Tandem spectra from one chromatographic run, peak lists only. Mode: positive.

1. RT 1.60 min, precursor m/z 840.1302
m/e | height (%)
----- | -----
217.139 | 6
219.118 | 6
230.885 | 8
283.105 | 13
329.833 | 6
341.030 | 5
346.979 | 7
357.110 | 5
370.828 | 4
392.830 | 6
402.082 | 5
411.034 | 6
432.085 | 8
440.950 | 8
444.167 | 6
505.832 | 5
534.761 | 6
544.233 | 6
583.230 | 9
621.984 | 8
622.023 | 26
623.028 | 19
644.006 | 100
644.081 | 5
646.068 | 5
658.743 | 5
677.998 | 5

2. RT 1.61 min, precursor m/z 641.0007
m/e | height (%)
----- | -----
312.080 | 27
328.000 | 22
357.035 | 20
373.880 | 13
396.138 | 24
401.184 | 25
404.975 | 18
416.961 | 23
420.074 | 30
429.150 | 32
437.022 | 20
443.300 | 17
447.050 | 23
447.124 | 34
448.053 | 18
462.210 | 21
475.988 | 17
496.219 | 23
538.993 | 16
539.961 | 22
602.016 | 100
603.018 | 19
604.030 | 19
640.999 | 90

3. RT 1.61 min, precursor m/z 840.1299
m/e | height (%)
----- | -----
215.026 | 6
217.097 | 12
218.104 | 6
283.111 | 5
361.038 | 5
385.942 | 4
448.973 | 5
452.998 | 5
519.980 | 5
583.483 | 4
622.020 | 20
623.058 | 10
644.009 | 100
645.007 | 9
647.705 | 4
693.318 | 5

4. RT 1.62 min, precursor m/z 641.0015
m/e | height (%)
----- | -----
161.044 | 6
270.817 | 4
279.045 | 8
291.032 | 12
317.053 | 9
320.975 | 8
331.110 | 8
346.084 | 8
383.188 | 10
393.931 | 9
394.027 | 8
403.142 | 8
437.975 | 5
443.979 | 9
455.961 | 8
475.998 | 5
544.019 | 7
560.022 | 5
597.958 | 8
602.023 | 100
602.941 | 12
603.025 | 25
606.301 | 6
619.981 | 7
636.624 | 5
641.008 | 23

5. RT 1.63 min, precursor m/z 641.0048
m/e | height (%)
----- | -----
126.057 | 19
192.854 | 24
250.762 | 9
307.082 | 17
318.860 | 13
344.173 | 12
373.978 | 15
374.988 | 22
382.989 | 21
392.034 | 29
425.212 | 18
436.883 | 18
439.819 | 13
445.056 | 13
455.999 | 24
473.206 | 9
480.923 | 19
503.994 | 19
518.001 | 11
523.308 | 17
540.005 | 12
578.013 | 7
582.021 | 15
584.006 | 27
602.018 | 100
603.026 | 59
619.971 | 20
633.592 | 8
637.972 | 35
641.006 | 27

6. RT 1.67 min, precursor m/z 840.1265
m/e | height (%)
----- | -----
219.070 | 6
220.076 | 8
235.044 | 8
267.108 | 7
316.984 | 5
401.047 | 9
403.937 | 7
429.026 | 7
540.045 | 10
602.019 | 8
622.023 | 9
644.008 | 100
644.098 | 4
645.016 | 24
663.231 | 5
693.480 | 6
695.973 | 6
706.943 | 12
719.445 | 10
746.074 | 7
750.961 | 5
795.983 | 5

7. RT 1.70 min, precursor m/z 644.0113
m/e | height (%)
----- | -----
264.932 | 9
282.188 | 8
309.996 | 14
350.946 | 6
354.014 | 6
371.971 | 4
394.983 | 13
413.990 | 6
457.961 | 5
458.975 | 5
461.805 | 9
477.985 | 9
518.016 | 7
519.996 | 8
522.025 | 8
535.751 | 5
540.018 | 18
561.998 | 6
582.027 | 11
583.013 | 14
584.042 | 7
597.958 | 8
599.951 | 5
602.019 | 55
603.017 | 15
619.950 | 10
622.022 | 6
627.149 | 6
631.005 | 7
639.976 | 17
644.012 | 100

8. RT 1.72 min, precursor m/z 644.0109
m/e | height (%)
----- | -----
268.981 | 9
269.946 | 14
291.937 | 7
344.876 | 4
345.174 | 9
374.013 | 8
387.938 | 6
398.466 | 9
413.981 | 5
415.990 | 9
423.173 | 9
435.984 | 6
455.973 | 8
456.986 | 20
458.996 | 6
460.223 | 4
518.013 | 14
522.013 | 9
537.969 | 10
540.003 | 20
561.944 | 12
561.978 | 7
562.025 | 18
582.020 | 28
602.016 | 69
602.108 | 11
603.017 | 22
604.034 | 10
617.971 | 11
620.966 | 8
626.242 | 7
638.007 | 6
639.948 | 11
640.958 | 4
641.552 | 7
644.011 | 100

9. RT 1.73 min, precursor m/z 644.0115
m/e | height (%)
----- | -----
123.054 | 12
229.924 | 8
271.991 | 16
290.363 | 7
332.995 | 7
348.879 | 5
363.219 | 8
399.813 | 6
436.964 | 9
452.800 | 6
457.998 | 4
503.042 | 8
514.726 | 12
517.849 | 5
518.010 | 26
519.999 | 8
537.995 | 5
541.997 | 7
544.007 | 12
558.062 | 7
561.998 | 6
579.942 | 11
582.012 | 15
591.931 | 5
600.948 | 10
601.952 | 9
602.021 | 54
603.020 | 16
617.694 | 10
619.947 | 8
620.331 | 7
639.940 | 11
641.512 | 11
644.008 | 100

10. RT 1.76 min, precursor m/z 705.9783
m/e | height (%)
----- | -----
238.954 | 13
258.914 | 18
259.963 | 10
369.114 | 11
405.940 | 9
458.979 | 22
486.213 | 14
496.979 | 10
515.040 | 11
516.738 | 9
516.919 | 7
517.998 | 9
539.997 | 17
558.836 | 7
572.008 | 10
579.951 | 9
581.968 | 8
582.019 | 47
589.942 | 8
593.959 | 8
602.025 | 100
602.092 | 8
603.058 | 8
604.044 | 10
606.070 | 6
619.976 | 9
627.953 | 5
644.008 | 73
645.012 | 17
645.044 | 20
677.996 | 17
685.983 | 8
686.947 | 9
686.986 | 9

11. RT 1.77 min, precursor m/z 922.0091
m/e | height (%)
----- | -----
259.932 | 16
332.194 | 6
425.053 | 8
460.011 | 14
471.846 | 8
579.019 | 12
621.957 | 12
622.015 | 12
622.199 | 7
636.899 | 14
644.011 | 19
670.800 | 5
696.724 | 7
697.972 | 10
702.268 | 10
788.898 | 16
827.162 | 6
851.043 | 19
887.322 | 24
901.862 | 9
920.286 | 13
922.003 | 100

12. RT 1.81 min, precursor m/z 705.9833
m/e | height (%)
----- | -----
296.936 | 8
371.968 | 7
385.004 | 9
402.071 | 8
406.978 | 8
423.888 | 8
454.981 | 8
501.939 | 9
518.002 | 23
539.236 | 8
575.956 | 7
582.015 | 5
583.028 | 9
583.799 | 8
595.129 | 8
601.907 | 9
601.990 | 29
602.029 | 50
603.035 | 8
604.022 | 6
605.810 | 4
610.176 | 5
622.034 | 5
644.011 | 89
645.011 | 29
657.979 | 8
666.901 | 9
668.200 | 5
677.993 | 26
685.996 | 28
686.998 | 15
688.326 | 12
705.982 | 100

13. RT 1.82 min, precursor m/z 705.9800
m/e | height (%)
----- | -----
140.996 | 17
248.985 | 14
352.121 | 11
393.973 | 9
437.089 | 8
517.988 | 13
542.029 | 6
543.270 | 5
558.265 | 12
562.000 | 19
573.952 | 15
583.010 | 10
583.047 | 10
602.014 | 58
603.064 | 10
604.044 | 11
604.131 | 7
618.118 | 15
622.037 | 10
643.962 | 5
644.008 | 46
645.003 | 26
669.119 | 9
685.965 | 22
703.325 | 15
705.978 | 100

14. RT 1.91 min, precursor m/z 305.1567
m/e | height (%)
----- | -----
212.003 | 9
220.875 | 15
283.143 | 10
303.190 | 4
305.158 | 100

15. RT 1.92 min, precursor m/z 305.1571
m/e | height (%)
----- | -----
105.067 | 14
112.055 | 15
133.102 | 18
167.106 | 7
169.103 | 17
171.060 | 16
180.101 | 11
207.070 | 11
220.960 | 12
305.160 | 100

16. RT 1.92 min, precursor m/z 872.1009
m/e | height (%)
----- | -----
128.073 | 17
192.848 | 12
250.806 | 13
251.081 | 19
251.133 | 14
335.137 | 7
360.766 | 8
366.879 | 9
390.855 | 9
442.989 | 10
506.712 | 4
536.985 | 10
539.951 | 18
586.815 | 11
593.094 | 9
602.024 | 11
621.700 | 5
622.019 | 17
644.010 | 100
645.003 | 15
646.020 | 5
677.989 | 15
695.078 | 9
843.783 | 7

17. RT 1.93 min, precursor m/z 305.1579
m/e | height (%)
----- | -----
160.951 | 9
182.078 | 10
202.063 | 14
237.066 | 6
303.067 | 12
303.243 | 9
305.158 | 100

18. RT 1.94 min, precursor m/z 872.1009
m/e | height (%)
----- | -----
241.908 | 6
250.159 | 10
251.081 | 39
271.060 | 13
387.143 | 8
421.182 | 10
574.090 | 7
607.963 | 5
619.049 | 10
622.021 | 20
634.425 | 12
644.011 | 100
644.232 | 7
645.005 | 15
646.015 | 11
659.980 | 7
662.003 | 7
677.938 | 7
706.003 | 19
792.235 | 7
863.211 | 8

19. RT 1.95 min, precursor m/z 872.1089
m/e | height (%)
----- | -----
210.848 | 9
225.039 | 7
251.081 | 34
254.012 | 9
254.098 | 5
267.058 | 10
292.058 | 8
325.932 | 11
358.001 | 15
444.516 | 6
453.910 | 5
471.869 | 6
518.037 | 10
524.164 | 8
528.963 | 10
532.547 | 9
589.175 | 12
597.049 | 6
599.520 | 9
622.034 | 11
623.057 | 5
643.887 | 9
644.008 | 100
644.835 | 6
645.008 | 10
703.303 | 7
705.972 | 12
713.937 | 9
715.963 | 5
717.133 | 11
739.949 | 7
743.106 | 7
795.140 | 7
836.629 | 7
864.739 | 5

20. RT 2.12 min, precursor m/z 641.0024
m/e | height (%)
----- | -----
158.907 | 10
316.954 | 5
332.956 | 5
364.882 | 8
374.987 | 7
411.121 | 6
422.043 | 6
428.013 | 5
442.841 | 7
455.997 | 10
457.975 | 7
498.127 | 10
517.987 | 5
518.010 | 6
537.958 | 13
538.010 | 5
540.007 | 10
562.228 | 6
574.923 | 6
581.813 | 5
599.595 | 7
600.655 | 6
601.948 | 8
602.028 | 100
602.108 | 8
602.974 | 5
603.039 | 18
622.035 | 5
623.037 | 7
624.307 | 6
638.267 | 6
641.003 | 26

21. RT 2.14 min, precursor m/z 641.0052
m/e | height (%)
----- | -----
193.039 | 6
248.977 | 5
257.015 | 5
287.097 | 5
295.225 | 4
326.299 | 4
330.986 | 9
336.955 | 5
351.017 | 4
359.108 | 7
371.963 | 7
372.946 | 5
412.958 | 5
494.869 | 6
507.118 | 6
514.239 | 5
517.998 | 10
532.017 | 5
539.991 | 10
544.101 | 4
562.022 | 7
582.983 | 5
586.977 | 9
595.218 | 5
601.975 | 8
602.029 | 100
603.026 | 6
603.191 | 8
619.935 | 7
619.978 | 8
633.010 | 8

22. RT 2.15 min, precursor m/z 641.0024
m/e | height (%)
----- | -----
167.944 | 11
348.939 | 6
352.888 | 6
397.172 | 10
411.985 | 4
413.255 | 5
421.093 | 6
427.801 | 8
432.167 | 4
448.896 | 8
477.374 | 4
497.978 | 4
501.988 | 8
509.133 | 6
513.025 | 5
518.031 | 5
519.018 | 10
520.009 | 7
540.010 | 10
582.009 | 7
602.026 | 100
602.123 | 7
602.223 | 8
603.023 | 11
604.048 | 5
622.015 | 5
623.145 | 7
637.967 | 12
638.706 | 6
641.007 | 47

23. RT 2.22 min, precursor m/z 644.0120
m/e | height (%)
----- | -----
120.976 | 15
138.057 | 12
182.053 | 9
195.107 | 10
244.940 | 11
289.898 | 9
290.999 | 11
309.963 | 18
332.151 | 23
376.095 | 10
378.134 | 12
386.155 | 10
437.126 | 8
442.000 | 8
456.000 | 10
468.930 | 12
477.983 | 9
483.289 | 8
498.223 | 8
503.110 | 14
518.992 | 12
521.981 | 8
522.020 | 12
538.033 | 8
540.017 | 8
562.649 | 8
565.085 | 8
579.935 | 10
582.039 | 26
601.963 | 11
602.016 | 100
603.022 | 19
619.964 | 9
621.978 | 14
639.961 | 10
641.027 | 15

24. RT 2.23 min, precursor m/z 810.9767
m/e | height (%)
----- | -----
126.057 | 11
128.063 | 10
138.055 | 29
144.074 | 13
146.083 | 9
146.099 | 12
170.083 | 100
171.088 | 13
186.079 | 12
188.094 | 59
189.100 | 23
204.086 | 27
205.086 | 10
218.064 | 60
219.072 | 10
225.107 | 8
236.080 | 29
275.115 | 13
287.128 | 11
391.159 | 15
405.146 | 20
406.155 | 11
407.148 | 9
421.149 | 47
422.150 | 15
423.178 | 12
442.763 | 8
532.132 | 12
536.408 | 10
608.224 | 35
608.300 | 9
609.232 | 14
656.198 | 8
677.991 | 10
732.767 | 12
807.145 | 9

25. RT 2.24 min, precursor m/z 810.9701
m/e | height (%)
----- | -----
126.055 | 6
128.073 | 10
138.032 | 5
138.054 | 12
144.059 | 6
168.065 | 16
170.081 | 66
171.085 | 5
182.048 | 5
186.071 | 9
188.092 | 100
189.091 | 11
204.095 | 5
215.140 | 6
218.069 | 23
236.084 | 6
347.039 | 6
370.136 | 5
386.177 | 5
404.142 | 6
405.144 | 6
421.148 | 32
422.147 | 9
423.162 | 12
452.011 | 7
470.995 | 5
505.567 | 6
531.129 | 6
556.570 | 6
584.042 | 5
590.217 | 6
608.235 | 31
609.224 | 11
666.977 | 6
685.793 | 5
795.320 | 5

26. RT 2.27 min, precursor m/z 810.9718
m/e | height (%)
----- | -----
126.058 | 7
128.074 | 12
138.057 | 25
139.058 | 9
146.081 | 10
168.063 | 18
170.080 | 38
171.088 | 6
186.076 | 10
188.094 | 100
189.093 | 12
204.086 | 29
218.065 | 31
236.072 | 9
391.160 | 4
405.150 | 23
421.144 | 24
422.144 | 5
423.159 | 18
515.187 | 6
608.230 | 62
609.229 | 15

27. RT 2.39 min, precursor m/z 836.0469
m/e | height (%)
----- | -----
126.051 | 6
140.071 | 4
141.073 | 5
188.098 | 13
211.094 | 7
214.119 | 7
215.029 | 100
216.029 | 9
217.032 | 17
218.099 | 6
219.087 | 4
227.137 | 6
233.096 | 5
238.084 | 6
332.210 | 6
333.158 | 5
372.119 | 5
405.725 | 5
420.080 | 5
544.595 | 5
622.025 | 5
644.025 | 4
672.629 | 4
718.176 | 4
720.983 | 5
755.826 | 6
815.931 | 5

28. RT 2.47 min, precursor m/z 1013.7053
m/e | height (%)
----- | -----
128.068 | 15
168.063 | 28
188.090 | 100
189.093 | 15
204.047 | 10
218.054 | 11
219.076 | 13
236.073 | 11
337.105 | 10
390.978 | 10
391.181 | 9
405.150 | 34
406.099 | 14
406.150 | 16
407.158 | 11
421.149 | 25
423.166 | 13
423.204 | 13
549.995 | 8
559.773 | 16
597.104 | 11
608.232 | 70
609.232 | 24
610.450 | 10
630.560 | 7
665.918 | 12
705.936 | 11
735.049 | 8
735.994 | 9
742.741 | 8
775.219 | 11
811.160 | 8
811.295 | 7
864.884 | 15
895.899 | 10
964.817 | 8

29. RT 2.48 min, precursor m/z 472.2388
m/e | height (%)
----- | -----
112.113 | 12
117.060 | 11
129.106 | 18
155.120 | 22
156.104 | 13
168.138 | 8
169.096 | 7
169.143 | 13
170.138 | 8
181.097 | 17
181.128 | 11
185.127 | 41
186.136 | 18
188.034 | 8
197.121 | 11
210.098 | 11
213.123 | 100
214.866 | 14
241.128 | 9
248.067 | 12
250.162 | 19
270.101 | 12
294.041 | 10
295.200 | 12
296.170 | 13
312.184 | 24
357.109 | 17
368.132 | 12
386.177 | 18
393.166 | 10
393.205 | 42
415.144 | 6
416.111 | 7
434.146 | 12
450.166 | 6
454.235 | 9

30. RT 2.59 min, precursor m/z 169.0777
m/e | height (%)
----- | -----
115.056 | 30
115.084 | 5
116.062 | 6
140.042 | 12
167.055 | 5
169.077 | 100

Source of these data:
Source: Trachymyrmex septentrionalis fungus garden (with Leucoagaricus fungus)
Mass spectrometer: maXis
Study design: Fungus gardens of the ant Trachymyrmex septentrionalis were collected from colonies at several sites and extracted with dichloromethane-methanol. The study is a survey of fungus garden chemistry by LC-MS/MS, with solvent blanks and standard mixes as controls.
Sample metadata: health: healthy; material: fungus garden; latitude and longitude as deposited: 34.58 N, 78.45 W; method: UPLC C18 reversed phase, maXis Q-TOF, ESI positive; extract: dichloromethane-methanol 2:1; setting: North Carolina (colony collection site)
Project: Fungus-growing T. septentrionalis Gardens Extracts LC-MS/MS
